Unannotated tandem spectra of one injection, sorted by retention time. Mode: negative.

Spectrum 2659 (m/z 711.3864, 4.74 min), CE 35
m/z, 相対強度
100.9300, 25.2
100.9335, 79.9
115.9207, 43.0
158.9756, 100.0
163.1140, 26.0
253.8237, 25.5
413.7115, 33.4
540.3741, 27.8
598.8311, 27.3
647.9309, 32.9

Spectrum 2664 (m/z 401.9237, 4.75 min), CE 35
m/z, 相対強度
68.3064, 15.3
81.6828, 17.1
83.8635, 14.7
97.4497, 14.5
129.9750, 48.9
173.4034, 100.0
173.4123, 24.2
216.5195, 16.5
246.6251, 14.0
314.3729, 15.0
337.6982, 17.3

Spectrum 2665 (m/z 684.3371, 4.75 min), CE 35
m/z, 相対強度
104.9625, 29.6
112.9847, 70.3
193.1866, 23.7
259.8835, 24.4
339.7010, 25.7
403.3385, 27.0
506.3217, 100.0
638.4179, 35.8
647.2659, 27.2

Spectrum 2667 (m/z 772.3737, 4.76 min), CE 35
m/z, 相対強度
89.9833, 16.3
94.0368, 16.3
100.9328, 82.8
107.1327, 18.8
108.0832, 16.9
115.9199, 77.0
126.0606, 25.1
127.0646, 20.3
131.9521, 24.3
148.8084, 24.9
158.9745, 100.0
241.2834, 27.9
343.1183, 36.9
462.2828, 49.4
468.3074, 33.9
594.3809, 94.2
642.7280, 31.5
726.4783, 42.2

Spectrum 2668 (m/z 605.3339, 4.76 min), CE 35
m/z, 相対強度
89.0247, 14.1
100.9329, 83.8
112.9848, 14.9
115.9200, 67.5
124.8960, 17.3
131.9743, 14.9
158.9680, 14.7
158.9746, 100.0
165.2125, 17.5
206.0679, 17.8
375.0895, 17.5
459.7431, 16.2
525.8765, 19.2

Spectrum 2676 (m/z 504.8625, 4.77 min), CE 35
m/z, 相対強度
69.0891, 40.3
164.9262, 100.0
174.9547, 91.5
182.9965, 49.8
276.2863, 45.6
338.2506, 44.8
366.3634, 55.6

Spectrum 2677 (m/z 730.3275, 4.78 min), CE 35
m/z, 相対強度
100.9335, 71.2
108.8434, 36.1
115.9207, 49.5
118.1593, 37.7
158.9755, 33.1
164.8409, 28.7
181.1209, 31.1
226.0207, 32.4
277.2723, 31.9
359.8054, 41.8
462.2840, 61.5
529.7648, 31.7
552.3406, 100.0
584.8853, 30.2
594.3828, 55.1
603.8825, 30.5
684.4376, 73.9

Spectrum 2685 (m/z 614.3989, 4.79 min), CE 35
m/z, 相対強度
83.0035, 74.8
96.0361, 81.4
112.9849, 75.4
143.8297, 86.1
149.1579, 69.3
149.1732, 77.5
164.9573, 75.4
190.9180, 94.9
199.9597, 82.1
241.7337, 97.7
432.0079, 80.3
534.3769, 100.0

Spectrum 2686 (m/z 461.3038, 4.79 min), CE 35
m/z, 相対強度
69.9363, 4.2
82.9256, 4.2
89.8864, 4.3
98.0020, 4.3
119.1477, 5.7
156.0014, 5.0
169.9243, 5.8
178.0626, 6.2
446.3364, 8.9
461.3041, 100.0

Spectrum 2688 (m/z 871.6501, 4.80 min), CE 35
m/z, 相対強度
92.9234, 5.8
95.1290, 5.6
105.0764, 8.1
106.0704, 6.9
115.9389, 8.8
142.0441, 9.4
345.0242, 12.3
499.2148, 12.8
522.4217, 13.5
644.8979, 14.8
675.6337, 14.1
762.5955, 13.6
811.6303, 100.0

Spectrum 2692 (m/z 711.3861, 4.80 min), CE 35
m/z, 相対強度
100.9333, 38.7
115.9205, 43.6
146.1581, 17.0
158.9757, 100.0
175.1991, 21.9
187.9898, 17.2
217.1688, 18.6
476.7098, 19.0
533.9933, 24.4

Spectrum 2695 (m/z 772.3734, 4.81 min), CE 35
m/z, 相対強度
100.9329, 64.4
115.9200, 49.0
124.8547, 25.3
140.1838, 25.2
158.9744, 93.5
177.7840, 30.6
182.0310, 25.2
183.9249, 27.8
327.6653, 33.3
407.3694, 27.3
408.9674, 37.5
411.2681, 28.5
462.2839, 100.0
566.0838, 30.2
594.3796, 68.2
599.9673, 32.3
726.4759, 44.3
751.8209, 35.7

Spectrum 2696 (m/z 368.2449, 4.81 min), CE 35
m/z, 相対強度
63.9666, 15.1
70.8837, 16.0
80.9129, 13.0
90.0774, 15.1
100.9872, 14.1
173.1884, 12.9
199.0445, 26.9
224.0759, 58.1
226.1700, 14.7
266.0121, 14.2
278.8302, 16.0
296.0970, 46.9
300.7110, 15.7
305.0620, 14.4
324.0917, 100.0

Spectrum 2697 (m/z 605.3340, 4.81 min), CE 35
m/z, 相対強度
80.0438, 16.0
86.0186, 16.1
96.9807, 15.1
100.9330, 99.1
112.9851, 17.5
115.9201, 54.0
158.9746, 100.0
557.7061, 17.4

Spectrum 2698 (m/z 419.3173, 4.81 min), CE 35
m/z, 相対強度
89.0239, 85.2
99.8646, 38.0
125.8789, 46.3
148.9558, 83.5
158.8002, 37.2
284.9307, 58.2
343.0573, 38.8
357.2818, 100.0
375.2730, 48.1

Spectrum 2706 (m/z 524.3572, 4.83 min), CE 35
m/z, 相対強度
84.0220, 65.3
225.9564, 71.1
258.2967, 65.3
341.1411, 76.2
362.2116, 69.4
459.1349, 100.0

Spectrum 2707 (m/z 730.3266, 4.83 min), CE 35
m/z, 相対強度
100.9336, 65.1
115.9206, 20.9
124.9728, 21.4
158.9756, 58.1
177.1109, 26.3
241.7478, 21.3
252.1963, 25.3
261.2000, 23.7
462.2880, 100.0
491.8008, 21.9
552.3373, 31.6
594.3830, 38.9
677.8302, 24.5
684.4377, 66.5

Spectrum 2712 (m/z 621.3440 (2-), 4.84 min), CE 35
m/z, 相対強度
112.7691, 5.9
115.9199, 12.7
144.7359, 8.5
158.9745, 46.1
161.4382, 8.5
173.4048, 100.0
238.0233, 8.5
266.5648, 9.3
305.0668, 9.1
360.6133, 9.1
422.6142, 10.0
941.9574, 11.9
948.3821, 10.0

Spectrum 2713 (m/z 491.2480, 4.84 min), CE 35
m/z, 相対強度
74.0013, 12.4
82.0759, 10.1
100.9330, 100.0
107.0846, 12.3
115.9200, 58.3
142.8286, 11.3
158.9747, 95.8
215.0774, 12.9
312.1524, 15.9
331.2651, 21.8
445.3521, 24.0

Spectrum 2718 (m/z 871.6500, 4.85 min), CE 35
m/z, 相対強度
104.0095, 7.7
104.9347, 6.6
112.1192, 8.7
124.9523, 8.3
168.0425, 14.6
293.3137, 10.3
489.5098, 11.1
811.6296, 100.0

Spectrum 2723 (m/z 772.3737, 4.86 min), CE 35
m/z, 相対強度
100.9328, 61.5
107.1171, 26.7
107.1216, 27.2
124.9437, 24.9
130.0610, 27.1
158.9743, 95.3
181.9038, 28.3
196.0815, 26.6
204.1805, 24.0
246.2461, 26.6
265.9733, 31.6
267.8662, 25.6
292.9315, 24.4
374.9518, 29.4
462.2846, 61.0
579.7122, 32.5
594.3810, 100.0
726.4778, 60.0

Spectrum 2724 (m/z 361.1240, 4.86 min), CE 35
m/z, 相対強度
61.9878, 100.0
64.5445, 6.1
66.5272, 6.1
67.5225, 6.6
70.1693, 6.8
70.8473, 5.9
88.5831, 6.7
147.2872, 7.9
147.2970, 11.3
147.3052, 22.4
147.3160, 29.7
147.3253, 10.1
147.3337, 9.9
147.3425, 8.1
173.4060, 56.8
191.6863, 6.1
287.5693, 6.9

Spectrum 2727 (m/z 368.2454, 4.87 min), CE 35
m/z, 相対強度
199.0446, 30.0
200.7866, 16.3
224.0759, 46.2
268.8774, 17.1
296.0973, 56.9
299.6732, 17.1
324.0916, 100.0

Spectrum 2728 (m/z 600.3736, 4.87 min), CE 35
m/z, 相対強度
76.0661, 68.1
160.1271, 70.4
161.8350, 83.0
247.3053, 80.1
508.3269, 100.0

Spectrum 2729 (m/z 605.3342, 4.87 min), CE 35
m/z, 相対強度
86.0041, 10.3
94.9018, 10.4
100.9330, 100.0
115.9200, 46.7
147.9072, 14.4
158.9746, 64.8
381.2753, 11.3
391.1678, 12.3
471.5620, 10.9
486.0614, 10.7

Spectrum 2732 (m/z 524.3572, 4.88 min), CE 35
m/z, 相対強度
122.9795, 85.1
145.9988, 85.6
147.9672, 92.4
249.8522, 100.0
358.8824, 99.4

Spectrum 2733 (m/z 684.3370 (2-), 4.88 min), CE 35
m/z, 相対強度
134.5205, 11.5
173.4001, 37.2
173.4096, 100.0
251.1300, 12.9
307.7888, 11.7
309.7313, 12.3
326.2022, 12.7
348.2594, 12.2
368.2907, 14.2
506.3191, 18.4
508.4992, 12.8
515.2714, 12.2
553.7074, 14.3
570.6002, 13.9
852.8087, 14.6
982.2231, 14.7
1017.4494, 15.6
1312.2583, 14.1

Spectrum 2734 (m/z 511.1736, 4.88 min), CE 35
m/z, 相対強度
86.9206, 22.0
102.9563, 65.3
112.9851, 26.4
159.8890, 22.4
201.1819, 26.8
260.8809, 39.9
333.0717, 100.0
465.1678, 61.5

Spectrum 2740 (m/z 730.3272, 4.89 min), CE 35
m/z, 相対強度
97.0491, 19.9
100.9337, 64.7
115.9208, 34.2
154.1042, 19.7
158.9752, 54.0
293.2065, 22.5
321.8840, 20.0
450.2933, 28.8
462.2876, 73.3
464.1456, 23.1
512.2018, 20.5
552.3384, 93.1
594.3857, 58.1
653.1795, 23.9
684.4363, 100.0

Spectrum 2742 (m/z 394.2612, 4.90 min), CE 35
m/z, 相対強度
83.0692, 33.7
96.9596, 45.0
116.0499, 100.0
129.1040, 32.5
132.8872, 37.2
133.8800, 30.8
191.9457, 70.2
259.9692, 36.1
353.2929, 32.6
372.2578, 36.6
388.4510, 35.4

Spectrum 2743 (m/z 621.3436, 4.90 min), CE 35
m/z, 相対強度
100.9330, 100.0
104.0659, 14.0
115.9201, 50.4
158.9747, 100.0
163.9993, 15.2
198.8965, 13.8
238.8204, 15.5
263.9149, 15.5
341.7459, 16.3
341.8989, 14.6
501.1892, 14.5
516.1476, 14.4
596.0072, 17.2

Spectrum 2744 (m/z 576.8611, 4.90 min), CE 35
m/z, 相対強度
87.9340, 29.4
93.0170, 35.3
99.0750, 34.1
103.9251, 29.2
155.9843, 32.5
174.9551, 54.3
194.9462, 34.4
271.2099, 30.6
304.9124, 100.0
387.1641, 32.5
426.3282, 30.6
431.7011, 32.7
506.1614, 32.9

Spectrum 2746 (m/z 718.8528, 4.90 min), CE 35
m/z, 相対強度
152.9345, 63.3
174.9561, 100.0
185.8228, 61.3
312.9318, 69.0
315.9704, 49.8
357.9999, 53.2
378.9189, 80.6
392.7863, 48.7
397.9681, 51.4
457.5204, 57.5

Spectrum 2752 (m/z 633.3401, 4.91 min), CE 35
m/z, 相対強度
83.9233, 80.1
95.9502, 77.4
130.9416, 86.9
154.1238, 98.8
245.2226, 93.5
245.2372, 98.4
275.3425, 83.3
297.7637, 98.6
297.7857, 80.8
300.3412, 92.0
346.7153, 93.6
606.4572, 100.0

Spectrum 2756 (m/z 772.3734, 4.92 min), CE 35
m/z, 相対強度
94.9161, 19.5
100.9329, 68.5
107.1174, 24.5
109.9187, 22.7
111.0541, 24.5
115.9201, 34.5
147.8625, 28.5
151.1837, 34.1
158.9746, 96.3
175.8854, 29.7
262.2499, 39.2
282.2426, 38.0
332.7892, 33.4
462.2823, 50.7
591.8578, 38.6
594.3807, 100.0
630.9091, 41.8

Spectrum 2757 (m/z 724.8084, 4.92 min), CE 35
m/z, 相対強度
104.9692, 94.5
112.9856, 100.0
150.1426, 65.0
201.0903, 79.7
333.2066, 77.1
363.2079, 80.2
497.8417, 89.3
498.0442, 83.0
597.0959, 73.4

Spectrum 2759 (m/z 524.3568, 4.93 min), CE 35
m/z, 相対強度
86.5986, 13.1
92.7136, 13.2
109.7197, 14.0
163.5171, 16.6
164.6209, 12.5
170.3609, 12.8
173.4053, 100.0
216.4763, 15.1
236.2681, 13.2
311.1896, 13.9
338.5665, 16.2
455.6014, 18.6

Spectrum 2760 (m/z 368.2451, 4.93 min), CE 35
m/z, 相対強度
61.9837, 17.4
99.1189, 20.1
183.0499, 28.6
199.0442, 39.2
214.7600, 17.5
224.0758, 99.3
264.0349, 25.7
268.0657, 28.8
280.3188, 23.0
296.0966, 58.0
313.2433, 23.3
324.0912, 100.0
324.6831, 20.8
351.4187, 21.0

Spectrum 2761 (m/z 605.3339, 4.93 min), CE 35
m/z, 相対強度
100.9330, 89.7
112.9851, 18.4
115.9200, 44.5
158.9746, 100.0
201.8065, 18.4
214.2144, 17.4
332.6885, 17.2
527.6442, 19.2
602.8611, 18.3

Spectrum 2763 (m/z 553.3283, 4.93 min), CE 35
m/z, 相対強度
83.8690, 55.0
100.9331, 99.6
124.1468, 46.3
158.9749, 100.0
174.8321, 59.7
340.2497, 49.4
361.3208, 55.4
443.3192, 66.3

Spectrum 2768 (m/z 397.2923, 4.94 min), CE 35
m/z, 相対強度
70.9281, 16.4
70.9804, 17.5
86.0225, 15.9
111.9244, 20.2
116.0498, 20.6
203.1523, 20.0
216.2347, 22.3
239.7707, 17.7
260.8705, 39.0
276.3172, 20.2
333.0717, 28.2
351.0814, 56.2
351.3622, 42.7
397.2922, 100.0

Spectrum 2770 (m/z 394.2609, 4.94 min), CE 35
m/z, 相対強度
72.8806, 17.0
116.0499, 100.0
168.9268, 19.7
191.9454, 52.0
246.8100, 19.9
326.0518, 19.2

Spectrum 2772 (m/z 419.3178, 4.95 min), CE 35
m/z, 相対強度
89.0238, 100.0
118.0683, 30.8
132.0926, 30.4
148.9562, 44.3
217.1286, 32.9
228.8759, 39.9
284.9302, 37.0
357.2812, 81.7
359.4069, 32.2
363.4061, 31.4
396.1758, 31.8

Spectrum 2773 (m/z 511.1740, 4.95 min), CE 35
m/z, 相対強度
78.9928, 14.5
102.9562, 49.3
112.9852, 19.1
130.1378, 16.5
154.8320, 18.4
238.1850, 18.3
238.9305, 27.1
260.8811, 25.4
306.9168, 24.3
315.0608, 26.1
333.0716, 100.0
343.8872, 15.1
351.7121, 15.7
465.1690, 39.2

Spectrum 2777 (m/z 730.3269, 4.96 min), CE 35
m/z, 相対強度
87.0349, 18.2
100.9335, 44.0
115.9205, 22.9
124.9903, 18.7
158.9753, 38.6
241.9854, 18.0
307.6665, 16.9
462.2876, 82.1
552.3383, 52.6
594.3817, 32.0
684.4366, 100.0

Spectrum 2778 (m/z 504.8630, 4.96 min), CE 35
m/z, 相対強度
133.1588, 36.0
138.8570, 32.5
164.9262, 100.0
206.9020, 35.7
307.2933, 36.8
388.7293, 36.7
459.3232, 51.4

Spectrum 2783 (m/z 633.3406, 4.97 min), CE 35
m/z, 相対強度
110.9915, 83.8
130.8885, 82.1
444.0098, 88.3
511.6505, 89.5
549.7076, 90.1
628.8879, 100.0

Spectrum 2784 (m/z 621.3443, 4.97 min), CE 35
m/z, 相対強度
100.9332, 100.0
107.0588, 63.4
115.9200, 68.0
158.9741, 77.4
262.1780, 60.3
308.9575, 60.9
331.2114, 59.1
346.2415, 57.8

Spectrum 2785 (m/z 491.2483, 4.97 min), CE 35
m/z, 相対強度
100.9330, 85.3
108.9667, 7.5
115.9200, 56.7
158.9746, 100.0
217.7904, 8.7
311.3127, 6.8
314.9961, 7.5
323.3625, 6.9
331.2657, 18.7
333.2290, 8.2
347.3493, 7.6
414.8656, 7.7
445.3516, 14.6

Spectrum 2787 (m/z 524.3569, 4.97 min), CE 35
m/z, 相対強度
72.9283, 90.6
88.9215, 82.4
88.9246, 75.8
91.1060, 80.4
91.1125, 94.8
125.0308, 75.5
138.0468, 68.8
166.0113, 77.5
266.2660, 76.4
435.3298, 100.0
463.3959, 89.4

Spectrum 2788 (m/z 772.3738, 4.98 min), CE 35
m/z, 相対強度
100.9329, 62.8
101.0324, 16.5
107.1368, 24.9
115.9199, 38.5
124.9622, 27.2
124.9669, 24.6
142.0904, 19.6
155.0576, 20.8
156.0684, 22.6
158.9746, 61.2
174.1861, 22.0
236.2776, 25.4
396.4007, 23.1
419.9058, 25.7
462.2849, 34.8
594.3806, 100.0
653.2296, 26.9
748.9542, 31.0

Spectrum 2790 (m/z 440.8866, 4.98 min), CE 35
m/z, 相対強度
98.8912, 24.6
124.9093, 24.9
134.1215, 25.2
174.9549, 100.0
275.8289, 31.8
288.0123, 27.5
290.2552, 25.2
304.9131, 57.6
307.3058, 28.8
433.2266, 28.1
435.3000, 27.1

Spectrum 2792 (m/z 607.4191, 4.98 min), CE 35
m/z, 相対強度
100.9329, 98.3
102.0361, 69.5
123.0661, 77.4
138.9700, 71.0
160.0528, 68.8
160.9852, 60.9
163.1480, 70.9
228.1114, 70.6
249.2772, 69.7
302.9016, 68.8
325.2743, 100.0
465.9825, 79.9
527.1177, 75.7
551.8226, 76.4

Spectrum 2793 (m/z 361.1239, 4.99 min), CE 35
m/z, 相対強度
61.9878, 100.0
74.8151, 6.2
103.8013, 7.3
173.4016, 22.4
173.4108, 23.6
175.9926, 8.9
220.3044, 6.5

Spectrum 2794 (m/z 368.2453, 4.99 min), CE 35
m/z, 相対強度
156.9975, 21.7
183.0498, 20.7
196.2001, 16.0
224.0757, 73.9
296.0961, 57.7
324.0912, 100.0

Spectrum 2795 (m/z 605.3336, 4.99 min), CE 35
m/z, 相対強度
91.0407, 13.7
100.9330, 100.0
103.0188, 15.6
112.8425, 14.7
115.9199, 61.3
140.0881, 15.2
158.9746, 93.3
162.1067, 15.3
261.1695, 17.6
287.9748, 14.6
298.0785, 16.0
394.7001, 15.5
458.5040, 17.6

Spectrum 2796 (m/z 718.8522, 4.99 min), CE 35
m/z, 相対強度
151.8076, 48.0
174.9560, 100.0
177.9590, 46.4
236.8382, 44.9
242.9436, 64.6
275.2250, 46.6
310.8712, 57.3
319.1358, 46.5
423.8554, 55.8
429.3352, 47.9
457.3814, 46.5
462.1607, 48.5
508.8845, 53.2
622.1913, 43.8
702.2021, 51.9
714.1306, 46.6

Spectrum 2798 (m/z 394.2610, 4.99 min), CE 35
m/z, 相対強度
63.9274, 35.1
116.0501, 51.0
191.9450, 100.0
283.9870, 42.4
291.0880, 35.8
347.8839, 35.1
369.1919, 33.4

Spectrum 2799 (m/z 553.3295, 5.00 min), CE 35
m/z, 相対強度
100.9329, 100.0
187.1297, 72.8
343.2415, 80.1
371.3653, 91.4
375.3936, 85.1
548.9542, 74.4

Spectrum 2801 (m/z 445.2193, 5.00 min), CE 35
m/z, 相対強度
68.9952, 46.7
75.0934, 5.3
104.9534, 7.3
112.9849, 100.0
119.9963, 6.1
172.9400, 5.4

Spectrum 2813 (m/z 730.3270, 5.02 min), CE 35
m/z, 相対強度
82.0532, 22.2
100.9334, 28.4
115.9207, 37.2
135.0310, 20.8
135.9342, 22.4
141.0094, 25.0
158.9756, 70.3
236.7676, 28.4
274.8334, 26.2
341.9686, 25.1
447.3949, 22.2
462.2873, 85.7
552.3378, 79.7
594.3857, 78.8
602.5771, 22.4
684.4359, 100.0

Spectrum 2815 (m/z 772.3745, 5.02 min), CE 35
m/z, 相対強度
93.1194, 12.1
100.9328, 71.3
102.0841, 14.5
107.1131, 13.2
109.1220, 14.4
115.9200, 45.1
123.8976, 18.9
158.9743, 100.0
365.8281, 24.3
462.2844, 60.9
520.4340, 25.1
594.3810, 64.2
726.4769, 58.0

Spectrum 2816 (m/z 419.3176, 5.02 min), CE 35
m/z, 相対強度
69.9344, 21.7
70.9131, 23.8
76.0842, 22.6
89.0238, 100.0
100.9768, 25.4
124.8571, 29.5
148.9561, 67.1
284.9294, 34.3
291.8758, 29.6
307.7958, 26.6
357.2824, 43.0
383.3623, 26.2

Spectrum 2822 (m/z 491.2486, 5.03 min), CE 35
m/z, 相対強度
87.1095, 7.5
100.9330, 100.0
115.9201, 47.6
124.9764, 9.3
158.9746, 74.2
241.3021, 7.1
331.2653, 13.3
337.9367, 6.8
445.3531, 15.9

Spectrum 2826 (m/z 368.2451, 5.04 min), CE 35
m/z, 相対強度
111.0009, 21.9
160.8187, 21.6
181.0343, 24.0
190.1700, 29.4
199.0446, 24.1
224.0760, 58.9
296.0959, 66.6
324.0919, 100.0

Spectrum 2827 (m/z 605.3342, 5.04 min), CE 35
m/z, 相対強度
100.9329, 100.0
112.9848, 33.3
115.9201, 64.2
124.9335, 19.7
153.9294, 19.1
158.9745, 77.8
220.9537, 16.6
346.1042, 17.2
373.0225, 18.8

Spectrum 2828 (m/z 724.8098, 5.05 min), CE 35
m/z, 相対強度
83.0823, 50.3
83.8696, 49.2
86.9295, 42.5
128.0058, 44.7
248.8999, 100.0
280.8574, 40.6
316.8856, 82.0
452.8632, 55.3
567.7150, 50.4
668.4528, 49.5

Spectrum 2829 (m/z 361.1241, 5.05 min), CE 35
m/z, 相対強度
61.9878, 100.0
67.3361, 5.6
140.3071, 5.7
147.2888, 10.0
147.2968, 8.9
147.3060, 19.7
147.3164, 19.5
147.3257, 11.0
147.3346, 8.5
149.8036, 6.5
173.4051, 46.7
235.8112, 5.9

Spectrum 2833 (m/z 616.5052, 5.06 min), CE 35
m/z, 相対強度
125.0088, 4.9
219.0266, 4.3
281.9291, 4.8
345.8669, 4.8
375.2377, 16.2
380.7331, 4.3
404.3063, 4.6
417.7909, 5.3
462.2848, 16.0
480.2952, 100.0
554.3110, 5.5
570.3450, 68.5

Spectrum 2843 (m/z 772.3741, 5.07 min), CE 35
m/z, 相対強度
100.9329, 66.7
107.1260, 26.0
115.9200, 54.3
129.9387, 22.1
158.9746, 80.8
188.0298, 38.3
229.0762, 27.5
333.8731, 32.4
341.8330, 35.1
462.2838, 100.0
472.1005, 29.8
477.4080, 35.0
486.1693, 34.0
514.1055, 34.9
533.5620, 33.1
578.7385, 32.7
594.3809, 83.8
726.4802, 72.8

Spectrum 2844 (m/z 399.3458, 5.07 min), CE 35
m/z, 相対強度
90.9948, 22.0
107.0558, 24.8
107.8787, 17.3
124.8692, 27.7
131.1721, 18.4
198.9765, 19.6
235.1142, 19.8
399.3460, 100.0

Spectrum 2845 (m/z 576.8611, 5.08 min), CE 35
m/z, 相対強度
106.8958, 25.0
174.9551, 74.1
183.9234, 23.4
199.1500, 24.0
281.2466, 61.2
282.2509, 74.2
294.2148, 32.1
304.9126, 100.0
534.7844, 32.6
564.1243, 29.7

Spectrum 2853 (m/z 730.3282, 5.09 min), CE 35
m/z, 相対強度
84.9946, 17.0
100.9333, 35.6
115.9207, 35.5
125.0978, 24.0
158.9758, 51.5
163.8627, 17.1
182.2002, 18.2
193.9647, 16.7
361.8594, 17.4
441.1800, 18.4
462.2876, 100.0
552.3392, 88.0
594.3859, 96.3
684.4351, 77.3

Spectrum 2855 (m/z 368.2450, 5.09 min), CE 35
m/z, 相対強度
100.8624, 19.0
132.0766, 18.4
170.9130, 15.4
183.0501, 24.6
199.0444, 22.2
219.9236, 16.7
224.0758, 58.4
239.9044, 17.8
250.1039, 19.6
260.8176, 17.1
266.1638, 14.8
268.0656, 33.2
296.0966, 50.1
324.0916, 100.0

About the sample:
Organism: Homo sapiens
Acquired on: Obitrap ID-X Tribrid
Time: 790 days post-mortem
Decomposition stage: Skeletonised
Clinical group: deceased body donor
Method: HILIC, negative ESI, metabolomics
Material: tibial bone
Data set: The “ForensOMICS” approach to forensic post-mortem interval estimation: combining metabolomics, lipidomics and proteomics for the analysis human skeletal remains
